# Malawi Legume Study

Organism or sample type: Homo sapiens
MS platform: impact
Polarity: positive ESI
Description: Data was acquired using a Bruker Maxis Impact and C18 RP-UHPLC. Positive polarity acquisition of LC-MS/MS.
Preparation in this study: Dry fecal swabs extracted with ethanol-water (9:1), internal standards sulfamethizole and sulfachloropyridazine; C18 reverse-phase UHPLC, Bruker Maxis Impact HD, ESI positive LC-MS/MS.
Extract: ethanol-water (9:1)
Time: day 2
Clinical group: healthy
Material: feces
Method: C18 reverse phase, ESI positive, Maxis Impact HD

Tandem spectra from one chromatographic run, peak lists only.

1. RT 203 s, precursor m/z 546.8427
89.058 [7373], 113.045 [1164], 133.062 [1194], 133.086 [10000], 144.078 [836], 146.094 [985], 155.100 [1284], 157.078 [1284], 166.087 [2328], 177.112 [4507], 178.033 [1015], 188.107 [836], 199.123 [2896], 210.093 [836], 210.116 [3225], 214.030 [836], 221.137 [1313], 223.005 [1045], 232.126 [2268], 235.097 [1075], 265.168 [1553], 266.217 [836], 287.181 [895], 297.137 [865], 308.358 [1075], 326.987 [985], 329.155 [955], 337.105 [2925], 377.106 [925], 393.240 [895], 426.971 [1015], 478.120 [895], 487.551 [925], 500.806 [865], 503.045 [895], 535.298 [1075]

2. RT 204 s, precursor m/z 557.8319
89.058 [9556], 91.076 [1772], 102.067 [1171], 133.086 [8325], 144.075 [1108], 166.091 [3923], 175.096 [1234], 177.114 [3037], 178.116 [1108], 188.103 [3132], 218.115 [1456], 221.141 [2817], 230.152 [1108], 232.131 [2690], 243.161 [1108], 254.142 [4778], 255.162 [1393], 274.175 [1108], 276.161 [2373], 352.682 [1266], 364.214 [1550], 414.971 [1140], 432.747 [1140], 546.849 [2942], 547.346 [1930], 547.780 [1140], 548.354 [1487], 549.325 [9463], 549.827 [5063], 550.327 [2722], 551.319 [1108], 555.862 [1741], 556.239 [1298], 556.325 [1108], 557.826 [10000]

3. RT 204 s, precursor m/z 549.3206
80.054 [1987], 87.042 [1458], 89.058 [10000], 102.066 [1192], 117.093 [1093], 122.065 [1027], 131.071 [894], 133.059 [1490], 133.084 [8711], 141.050 [1093], 144.078 [2285], 155.105 [1987], 166.091 [3577], 177.019 [1192], 177.111 [5000], 185.133 [960], 188.104 [3674], 196.896 [960], 199.097 [1192], 203.129 [2086], 210.115 [1589], 221.142 [3376], 232.132 [1458], 236.938 [1390], 243.148 [1622], 254.139 [894], 265.159 [894], 277.166 [1027], 324.073 [927], 337.104 [1390], 343.205 [894], 353.218 [1093], 429.521 [927], 517.252 [1060], 533.172 [927], 540.312 [1192]

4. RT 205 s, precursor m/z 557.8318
89.059 [5264], 133.083 [2817], 134.086 [1224], 155.102 [1266], 177.090 [1346], 177.117 [1674], 186.115 [1266], 188.105 [1919], 199.133 [1224], 221.058 [1183], 230.146 [1143], 232.133 [1632], 248.996 [1143], 258.079 [1143], 283.180 [1592], 286.976 [1224], 295.686 [1183], 306.174 [1714], 338.015 [1388], 444.097 [1306], 465.021 [1266], 468.914 [1183], 492.943 [1510], 502.814 [1183], 518.507 [1183], 538.315 [1266], 546.838 [1143], 547.348 [1510], 549.320 [8940], 549.822 [4980], 550.312 [1714], 553.685 [1674], 554.685 [1552], 555.369 [1674], 556.200 [1143], 557.827 [10000]

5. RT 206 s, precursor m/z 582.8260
89.058 [1417], 99.043 [386], 133.086 [1393], 144.061 [410], 144.078 [726], 157.131 [363], 166.092 [1019], 175.114 [421], 177.111 [738], 188.105 [1265], 210.120 [867], 221.138 [386], 239.145 [363], 254.146 [656], 265.151 [410], 275.953 [386], 276.150 [515], 277.154 [503], 320.187 [609], 479.233 [632], 501.660 [386], 547.866 [398], 558.018 [691], 559.801 [468], 571.225 [574], 571.336 [1722], 571.830 [1230], 572.360 [433], 579.302 [398], 579.689 [375], 579.799 [1136], 579.853 [1884], 580.347 [1288], 580.800 [515], 581.201 [433], 582.825 [10000]

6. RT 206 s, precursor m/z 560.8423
89.060 [10000], 131.085 [778], 133.086 [7983], 134.085 [807], 155.101 [1931], 167.029 [778], 177.114 [5391], 178.109 [1296], 179.102 [1239], 198.940 [778], 199.118 [807], 199.156 [1009], 207.115 [1009], 221.143 [2537], 231.128 [692], 241.151 [778], 243.163 [864], 258.944 [720], 265.159 [1153], 281.072 [663], 300.124 [778], 313.845 [807], 325.043 [692], 348.842 [720], 373.884 [692], 404.007 [836], 455.553 [1009], 456.226 [663], 458.009 [836], 468.265 [663], 473.021 [807], 509.782 [778], 516.990 [807], 549.326 [836], 550.320 [1095], 559.229 [951]

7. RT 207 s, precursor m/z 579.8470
89.043 [740], 89.060 [2654], 133.085 [7754], 140.883 [842], 144.072 [1786], 177.112 [1760], 201.008 [1046], 210.116 [2678], 222.146 [740], 232.128 [1071], 238.155 [919], 254.146 [1658], 276.160 [3521], 298.123 [816], 298.156 [1276], 309.196 [816], 400.141 [740], 409.077 [1174], 439.264 [816], 461.275 [791], 481.253 [816], 504.978 [969], 513.007 [893], 538.814 [816], 550.742 [919], 559.657 [995], 560.348 [919], 568.851 [944], 569.353 [893], 569.854 [1327], 571.330 [3062], 571.842 [4133], 572.335 [1505], 577.323 [1276], 579.846 [10000]

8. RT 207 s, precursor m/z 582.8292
89.059 [4169], 99.084 [2153], 133.083 [10000], 174.034 [1945], 177.113 [6876], 188.100 [4930], 196.946 [1737], 207.054 [1667], 221.138 [5488], 223.037 [4236], 228.961 [1667], 238.157 [1737], 246.972 [1806], 249.169 [1737], 260.040 [1737], 289.943 [1945], 312.933 [1667], 349.968 [1875], 354.024 [1945], 475.998 [4306], 484.279 [1806], 510.011 [1875], 521.330 [1737], 525.123 [2362], 527.804 [1597], 541.947 [2570], 565.062 [1597], 571.344 [1806], 571.839 [2362], 572.323 [1737], 572.846 [2988], 579.804 [2085], 579.834 [4653], 580.307 [2779], 580.349 [3126]

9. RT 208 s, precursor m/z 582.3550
83.020 [949], 87.041 [854], 89.059 [6203], 102.067 [1646], 117.088 [1297], 124.080 [1361], 133.085 [10000], 134.085 [1171], 155.104 [2658], 177.113 [4654], 178.117 [1076], 190.113 [886], 199.125 [3261], 221.138 [4779], 222.138 [1076], 240.110 [1108], 243.155 [3450], 253.126 [949], 265.171 [1868], 283.125 [1013], 298.161 [949], 343.107 [1013], 381.074 [1013], 386.884 [949], 391.091 [949], 417.714 [1171], 419.022 [1045], 444.119 [949], 455.974 [1551], 481.706 [1140], 485.469 [1297], 516.569 [1203], 554.177 [1013], 560.981 [1140], 579.331 [1108], 580.358 [1203]

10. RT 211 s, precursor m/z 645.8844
89.058 [3130], 131.072 [547], 133.086 [2993], 138.057 [456], 144.068 [547], 146.110 [562], 156.087 [517], 176.031 [456], 177.111 [988], 188.103 [851], 199.125 [501], 221.137 [821], 232.124 [897], 243.120 [593], 298.173 [501], 337.109 [1246], 417.764 [714], 464.250 [441], 481.258 [471], 512.569 [441], 535.017 [456], 579.063 [532], 622.026 [456], 634.902 [729], 635.425 [456], 635.895 [806], 637.374 [1550], 637.871 [2006], 638.375 [471], 642.980 [486], 643.403 [836], 643.878 [669], 643.916 [1216], 644.013 [10000], 645.892 [5078]

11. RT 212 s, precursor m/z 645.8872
89.061 [679], 133.086 [1088], 177.114 [627], 188.104 [541], 622.029 [598], 634.889 [500], 635.406 [460], 637.376 [1306], 637.871 [478], 638.377 [403], 643.417 [794], 644.012 [10000], 645.886 [2284]

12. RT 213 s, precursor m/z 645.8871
80.053 [466], 89.058 [1797], 122.064 [449], 124.074 [466], 133.087 [1598], 134.092 [516], 146.088 [682], 155.093 [765], 162.020 [715], 177.111 [1830], 192.042 [516], 199.081 [832], 199.124 [981], 201.010 [482], 213.132 [582], 221.136 [765], 233.945 [533], 243.151 [1282], 244.008 [482], 254.145 [665], 265.167 [566], 299.095 [832], 319.871 [616], 337.099 [799], 357.941 [466], 415.253 [566], 445.519 [516], 494.297 [516], 526.233 [499], 557.412 [533], 584.251 [616], 589.638 [732], 623.030 [466], 637.364 [848], 643.741 [566], 644.011 [10000]

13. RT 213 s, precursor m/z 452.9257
89.060 [10000], 133.087 [6619], 140.070 [2896], 144.080 [3309], 166.091 [7652], 177.045 [2206], 177.109 [3516], 188.099 [3378], 199.126 [4136], 209.113 [2343], 210.121 [2758], 218.970 [3103], 221.117 [3791], 232.132 [2206], 234.799 [2206], 254.141 [2275], 318.161 [2206], 331.168 [2275], 331.189 [2414], 405.220 [7101], 434.196 [2343], 447.247 [2275], 450.254 [3240], 451.279 [3103]

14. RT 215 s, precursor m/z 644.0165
89.057 [2200], 95.077 [1600], 102.070 [2133], 123.996 [1600], 130.090 [1667], 133.085 [4067], 147.046 [1801], 165.059 [1801], 178.971 [1734], 192.916 [2000], 204.080 [1801], 293.167 [1734], 297.936 [1667], 379.281 [2000], 393.969 [1534], 394.160 [1467], 418.163 [1667], 422.032 [2000], 423.051 [1867], 437.454 [1667], 465.216 [3135], 497.340 [1867], 504.279 [2867], 526.260 [6802], 527.261 [1734], 548.992 [1934], 554.254 [1801], 587.493 [1667], 591.356 [1667], 602.009 [4401], 640.918 [1867], 641.011 [10000], 641.282 [2200], 641.349 [2867], 641.496 [3333], 641.994 [1667]

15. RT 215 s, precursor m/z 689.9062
89.060 [5342], 120.078 [1832], 127.099 [1675], 131.029 [1727], 133.087 [7485], 134.091 [1780], 176.993 [1571], 177.104 [2671], 179.117 [1571], 188.099 [2983], 308.135 [1727], 337.112 [1571], 337.276 [1780], 365.149 [1624], 372.014 [1832], 525.290 [2095], 600.716 [1780], 622.021 [2408], 678.524 [1937], 678.906 [1990], 678.947 [2251], 679.441 [2566], 679.961 [1571], 681.394 [2146], 682.356 [1675], 682.401 [2671], 682.626 [1990], 687.450 [5078], 689.910 [10000]

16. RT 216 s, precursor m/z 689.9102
80.059 [2115], 89.060 [6860], 148.078 [2435], 177.109 [3655], 187.086 [2051], 195.035 [2563], 230.156 [2500], 243.137 [2629], 276.167 [2693], 337.251 [2372], 360.063 [2179], 458.193 [3013], 492.504 [2179], 496.181 [2307], 506.165 [2307], 506.239 [2244], 539.134 [2949], 554.253 [2500], 596.415 [2051], 622.015 [3462], 641.329 [1923], 644.220 [1923], 681.399 [5449], 687.090 [2051], 687.438 [7310], 687.937 [4937], 689.915 [10000]

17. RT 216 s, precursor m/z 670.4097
87.039 [1146], 89.061 [796], 102.067 [1179], 124.084 [923], 133.086 [4363], 138.054 [828], 152.068 [796], 159.006 [860], 177.110 [2357], 199.126 [1560], 213.168 [828], 239.123 [1497], 243.148 [1083], 271.940 [923], 286.032 [923], 287.174 [1306], 301.104 [1146], 306.105 [1051], 331.993 [1019], 340.214 [892], 365.072 [828], 390.064 [828], 408.184 [955], 425.865 [860], 497.569 [923], 518.198 [1115], 528.990 [1401], 540.002 [955], 551.534 [892], 622.028 [10000], 624.030 [892], 642.188 [1083], 651.043 [796], 652.001 [828], 663.891 [860], 667.893 [1497]

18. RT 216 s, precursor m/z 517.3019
126.023 [4114], 145.103 [476], 149.096 [578], 161.136 [687], 185.131 [547], 213.164 [601], 217.162 [804], 337.252 [1272], 355.262 [828], 462.272 [3264], 463.263 [960], 463.289 [773], 480.278 [10000], 481.281 [3232], 481.935 [406], 482.271 [945], 498.289 [1444], 499.285 [593], 500.281 [695]

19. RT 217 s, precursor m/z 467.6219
89.059 [8223], 102.071 [1597], 103.070 [813], 113.058 [813], 115.073 [1085], 117.094 [1115], 124.078 [1656], 133.088 [10000], 134.091 [1687], 139.100 [844], 144.076 [1416], 145.084 [964], 146.079 [1205], 159.100 [873], 164.105 [1175], 166.090 [4939], 171.103 [934], 177.116 [5151], 178.117 [844], 188.102 [3645], 189.160 [1024], 190.124 [844], 199.126 [2410], 210.116 [1476], 221.139 [2198], 232.120 [1115], 241.137 [813], 251.142 [1085], 254.146 [1536], 294.156 [934], 297.105 [964], 345.879 [903], 405.766 [1024], 406.969 [1205], 465.290 [3494]

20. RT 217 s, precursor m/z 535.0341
144.085 [721], 148.004 [1617], 183.955 [1014], 185.141 [603], 186.057 [500], 188.074 [1838], 201.962 [1044], 223.067 [603], 260.984 [706], 272.995 [471], 277.977 [529], 281.998 [485], 293.948 [779], 300.998 [588], 302.988 [6294], 303.987 [1427], 311.968 [676], 319.983 [970], 320.993 [647], 346.985 [573], 347.970 [500], 348.981 [3088], 349.976 [1000], 401.313 [618], 402.056 [515], 434.022 [500], 462.037 [471], 480.287 [1309], 481.271 [632], 498.288 [1235], 516.300 [573], 526.268 [471], 532.257 [471], 533.035 [588], 533.246 [691], 535.035 [10000]

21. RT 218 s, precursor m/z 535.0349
128.019 [522], 148.005 [879], 162.115 [392], 187.112 [416], 188.075 [3027], 197.129 [439], 201.968 [475], 278.992 [594], 293.964 [736], 294.960 [570], 301.980 [463], 302.988 [5415], 303.989 [570], 304.134 [451], 304.988 [594], 311.970 [629], 319.991 [772], 347.976 [404], 348.974 [2529], 349.793 [416], 349.977 [998], 351.139 [404], 376.116 [475], 462.268 [428], 480.262 [511], 482.275 [404], 488.066 [404], 491.038 [534], 498.290 [891], 502.280 [487], 516.302 [677], 520.272 [582], 526.304 [416], 532.967 [416], 533.038 [499], 535.034 [10000]

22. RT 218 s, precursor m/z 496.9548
89.057 [4664], 122.065 [1570], 133.088 [10000], 144.078 [6368], 166.092 [1749], 177.016 [2019], 177.099 [1974], 177.117 [1795], 188.106 [6325], 204.780 [1615], 210.112 [4173], 221.120 [1660], 225.057 [1660], 233.069 [2960], 243.128 [1660], 250.808 [2423], 265.172 [1615], 337.252 [1660], 355.265 [2198], 378.105 [1795], 392.988 [1974], 427.289 [1570], 480.275 [2512], 481.267 [1974], 491.288 [2826]

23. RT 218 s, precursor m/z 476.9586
80.055 [1606], 87.045 [1935], 89.058 [10000], 90.067 [1115], 98.064 [1115], 102.066 [4426], 111.074 [1869], 122.064 [1082], 124.053 [984], 124.080 [5703], 133.085 [8130], 134.087 [1410], 142.092 [1476], 144.077 [984], 146.101 [1935], 155.096 [984], 158.995 [984], 166.090 [2328], 168.102 [1476], 177.081 [1573], 177.110 [9575], 188.099 [1705], 199.133 [1082], 210.111 [1246], 221.136 [3345], 226.937 [984], 232.138 [1246], 265.172 [2164], 299.138 [5347], 344.950 [1180], 377.006 [1115], 434.187 [1147], 442.238 [1147], 448.513 [1476], 453.316 [1147], 458.963 [1115]

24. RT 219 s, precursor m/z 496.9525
89.059 [6460], 102.066 [1261], 133.086 [10000], 144.075 [5293], 166.090 [7417], 175.087 [2123], 177.114 [3384], 188.102 [4768], 199.123 [2522], 210.116 [1538], 221.135 [1600], 232.128 [5723], 235.796 [2000], 276.156 [1600], 338.113 [1293], 367.744 [1230], 462.260 [2153], 480.281 [2307], 485.732 [1477], 488.918 [1261], 491.945 [1908]

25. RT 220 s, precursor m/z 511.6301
89.059 [7976], 89.079 [1514], 107.072 [1548], 133.086 [10000], 144.077 [5588], 166.093 [9152], 175.091 [1481], 177.111 [7677], 188.105 [9226], 189.100 [1548], 191.768 [3838], 210.115 [4442], 221.138 [4713], 232.131 [3668], 235.793 [2692], 254.103 [1548], 254.140 [3939], 265.144 [2020], 298.166 [1616], 309.181 [1514], 315.200 [1514], 412.287 [2390], 434.517 [1582], 441.270 [1481], 505.955 [2625], 506.289 [6701]

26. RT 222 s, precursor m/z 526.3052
80.053 [2705], 86.099 [1472], 89.060 [6987], 117.089 [1404], 133.085 [10000], 144.078 [5273], 160.995 [1267], 177.113 [8286], 188.105 [6919], 199.120 [3115], 219.124 [1781], 221.120 [2944], 250.810 [1781], 254.143 [4041], 276.158 [4348], 287.168 [1713], 316.054 [1404], 337.255 [1678], 339.214 [1472], 361.810 [1233], 449.254 [1165], 480.218 [1233], 518.960 [1576], 520.635 [2295], 523.312 [1576]

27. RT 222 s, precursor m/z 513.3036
87.039 [1519], 89.059 [7163], 102.067 [4290], 107.073 [1353], 124.080 [4158], 133.085 [7886], 144.078 [1221], 155.101 [1122], 166.092 [4983], 168.104 [3003], 175.096 [1552], 177.114 [10000], 188.105 [2607], 190.126 [1617], 199.111 [3103], 200.136 [1221], 221.129 [1749], 228.807 [1552], 232.131 [1453], 243.152 [1716], 265.163 [2278], 283.175 [1519], 300.192 [990], 309.192 [1683], 317.134 [990], 349.197 [1254], 368.211 [1155], 370.027 [1320], 396.284 [1453], 397.264 [1254], 461.062 [1387], 499.029 [1353], 506.974 [1122], 509.918 [990], 511.276 [2079]

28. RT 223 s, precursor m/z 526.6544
80.052 [619], 87.043 [1617], 89.059 [10000], 102.067 [1169], 113.055 [630], 117.090 [630], 124.081 [2190], 133.085 [9131], 134.089 [1032], 144.079 [3096], 146.096 [2396], 155.099 [1639], 164.107 [917], 166.090 [1709], 168.110 [516], 175.098 [895], 177.111 [5273], 188.104 [4209], 199.128 [2098], 210.117 [608], 221.142 [2603], 232.129 [1193], 243.156 [585], 254.146 [1720], 265.162 [1124], 266.168 [585], 276.148 [734], 301.848 [745], 323.849 [654], 324.183 [826], 341.305 [608], 412.296 [952], 521.300 [562]

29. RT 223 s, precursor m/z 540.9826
80.056 [1786], 89.059 [10000], 133.084 [7413], 144.079 [4643], 163.028 [1919], 166.092 [10000], 177.114 [6963], 188.104 [5984], 199.095 [1876], 210.116 [7188], 221.138 [4598], 232.135 [4778], 254.144 [3839], 298.172 [2009], 309.181 [3169], 323.850 [2634], 353.221 [1741], 391.192 [1919], 533.657 [3436], 535.317 [1876], 535.640 [5894], 536.642 [2590], 538.296 [1831], 539.319 [2276]

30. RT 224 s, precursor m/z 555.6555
89.059 [10000], 133.086 [7896], 144.080 [2128], 166.091 [2700], 177.110 [6294], 188.103 [5239], 210.118 [4255], 221.137 [3433], 230.119 [1487], 235.796 [1236], 254.136 [1350], 265.148 [1853], 283.173 [1418], 298.172 [1831], 309.192 [1236], 547.005 [1282], 547.993 [1418], 548.322 [2219], 548.666 [2610], 549.981 [1602], 550.317 [6270], 550.656 [1533], 552.677 [1808], 555.648 [6133]

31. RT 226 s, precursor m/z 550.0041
80.055 [1862], 87.042 [680], 89.059 [7114], 90.060 [401], 102.068 [1204], 111.072 [446], 124.070 [1014], 133.085 [10000], 134.091 [792], 146.093 [3076], 155.100 [3667], 166.092 [435], 175.096 [1025], 177.112 [6958], 188.106 [1082], 190.118 [825], 199.127 [2185], 210.117 [892], 221.139 [2764], 243.152 [1014], 254.135 [703], 265.164 [1650], 295.147 [401], 300.195 [513], 309.192 [513], 365.136 [558], 503.310 [490], 504.540 [457], 518.231 [413], 525.924 [502], 547.326 [703], 548.056 [401]

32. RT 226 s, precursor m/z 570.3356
89.058 [10000], 133.086 [5728], 134.088 [846], 144.077 [3123], 166.091 [2083], 177.111 [6094], 188.106 [2083], 199.127 [1279], 203.117 [955], 210.119 [4426], 221.136 [3254], 232.137 [1561], 243.151 [1670], 253.960 [846], 254.143 [1193], 265.162 [1367], 279.817 [1345], 331.201 [1475], 331.877 [846], 338.853 [1432], 339.183 [955], 437.237 [1107], 470.290 [2039], 489.999 [1085], 549.322 [911], 562.651 [846], 563.651 [1367], 564.989 [976], 565.327 [998], 570.335 [1107]

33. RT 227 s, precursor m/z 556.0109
80.053 [1030], 89.058 [4641], 102.068 [1135], 122.067 [558], 124.082 [960], 131.003 [558], 133.086 [2671], 146.097 [995], 155.096 [576], 166.092 [1082], 168.109 [733], 177.108 [2269], 188.105 [1798], 199.127 [1344], 221.137 [1780], 223.087 [681], 243.155 [1222], 265.163 [1012], 276.157 [977], 283.162 [611], 285.062 [681], 295.183 [751], 323.848 [663], 361.106 [628], 429.000 [628], 460.713 [715], 471.183 [646], 500.219 [1187], 513.566 [628], 518.222 [1222], 519.238 [663], 524.254 [628], 538.274 [698], 538.313 [681], 554.194 [2024], 554.246 [10000]

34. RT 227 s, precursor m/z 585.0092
87.043 [1342], 89.058 [3701], 133.086 [10000], 144.079 [2241], 155.098 [1155], 163.023 [730], 166.094 [968], 177.113 [2563], 178.113 [815], 188.100 [1205], 210.118 [696], 221.133 [1562], 232.129 [747], 235.797 [662], 254.139 [730], 276.154 [1376], 302.193 [815], 343.172 [1104], 353.215 [764], 538.264 [679], 554.244 [1002], 558.013 [1816], 579.355 [764], 579.664 [984], 583.015 [645], 585.010 [2377]

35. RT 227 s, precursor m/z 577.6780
80.053 [2844], 87.023 [732], 89.058 [10000], 90.065 [1067], 102.067 [2365], 117.089 [1381], 131.065 [1360], 133.086 [8516], 144.076 [1088], 146.096 [920], 155.101 [2051], 161.137 [711], 166.089 [879], 177.073 [711], 177.111 [3306], 188.103 [1486], 197.037 [753], 199.128 [3264], 210.114 [1318], 221.134 [1067], 232.130 [3096], 233.070 [774], 243.149 [1360], 254.146 [2113], 295.688 [711], 309.190 [920], 337.257 [1109], 353.190 [1088], 371.219 [858], 441.245 [816], 462.271 [753], 472.113 [732], 481.082 [711], 531.350 [732], 542.664 [795]

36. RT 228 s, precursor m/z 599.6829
89.059 [4680], 133.087 [10000], 134.091 [1359], 144.074 [990], 166.088 [1709], 177.112 [4077], 188.106 [1709], 199.094 [1223], 206.781 [1165], 210.118 [3242], 232.132 [1088], 233.068 [1185], 235.795 [1572], 243.147 [1126], 254.146 [2407], 276.154 [1146], 298.162 [2311], 300.044 [932], 322.863 [1010], 523.269 [932], 525.305 [1146], 592.355 [3496], 592.689 [1729], 593.371 [1107], 593.720 [952], 594.009 [1185], 594.346 [3088], 598.035 [2446], 599.681 [4351]

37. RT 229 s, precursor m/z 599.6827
80.054 [2079], 87.046 [591], 89.059 [5977], 90.062 [615], 102.068 [603], 124.080 [800], 133.086 [10000], 144.073 [947], 146.094 [1538], 166.091 [2004], 175.100 [787], 177.111 [4304], 188.103 [1230], 190.122 [762], 199.130 [1439], 210.114 [812], 221.136 [1464], 232.130 [2435], 243.154 [836], 254.146 [1500], 265.170 [1009], 298.167 [787], 309.190 [800], 323.853 [591], 481.255 [787], 592.363 [676], 593.026 [762], 594.010 [812], 594.346 [959], 594.673 [972], 598.029 [849], 599.682 [1390]

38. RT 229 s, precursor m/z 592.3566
80.054 [3423], 89.060 [10000], 102.066 [1725], 124.081 [3662], 131.072 [775], 133.086 [9360], 134.089 [602], 144.074 [1003], 146.095 [2700], 155.098 [4119], 166.091 [1003], 168.108 [815], 175.095 [1216], 177.112 [7378], 178.119 [1163], 186.122 [602], 189.062 [535], 190.119 [1163], 199.128 [4399], 203.101 [641], 221.141 [4277], 232.134 [628], 235.795 [602], 239.149 [615], 243.152 [2246], 251.183 [628], 265.162 [2219], 276.161 [655], 279.818 [1096], 287.176 [789], 309.185 [641], 343.172 [909], 349.890 [602], 503.454 [602], 554.244 [749], 572.275 [749]

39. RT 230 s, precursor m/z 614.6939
80.054 [2639], 87.040 [1080], 89.059 [8340], 102.064 [2362], 115.073 [1407], 124.082 [1231], 132.846 [1005], 133.086 [10000], 144.078 [1306], 146.093 [1533], 166.094 [5728], 177.110 [2612], 178.112 [1231], 188.104 [3391], 199.124 [1683], 204.085 [1156], 210.117 [2010], 221.136 [2939], 232.133 [2261], 243.158 [980], 251.077 [2085], 265.145 [1407], 265.170 [3267], 283.181 [1005], 309.702 [1080], 361.697 [1080], 375.219 [980], 420.237 [1105], 535.310 [1105], 607.041 [2111], 607.383 [1130], 608.671 [2991], 609.025 [1282], 614.690 [5278]

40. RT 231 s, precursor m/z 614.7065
80.054 [1742], 87.042 [1544], 89.059 [10000], 102.067 [1131], 115.077 [826], 124.082 [934], 133.086 [7524], 134.087 [700], 138.052 [754], 144.076 [2495], 146.094 [1005], 155.100 [1670], 166.090 [1598], 168.108 [1670], 177.112 [5151], 188.104 [2334], 189.086 [718], 199.128 [3232], 210.119 [1005], 221.138 [4668], 243.152 [916], 250.074 [736], 254.137 [1346], 257.822 [682], 259.140 [754], 275.202 [682], 276.058 [736], 276.155 [916], 280.975 [700], 286.171 [1095], 287.173 [1472], 337.110 [808], 607.029 [1185], 608.068 [1005], 609.027 [790], 612.705 [808]
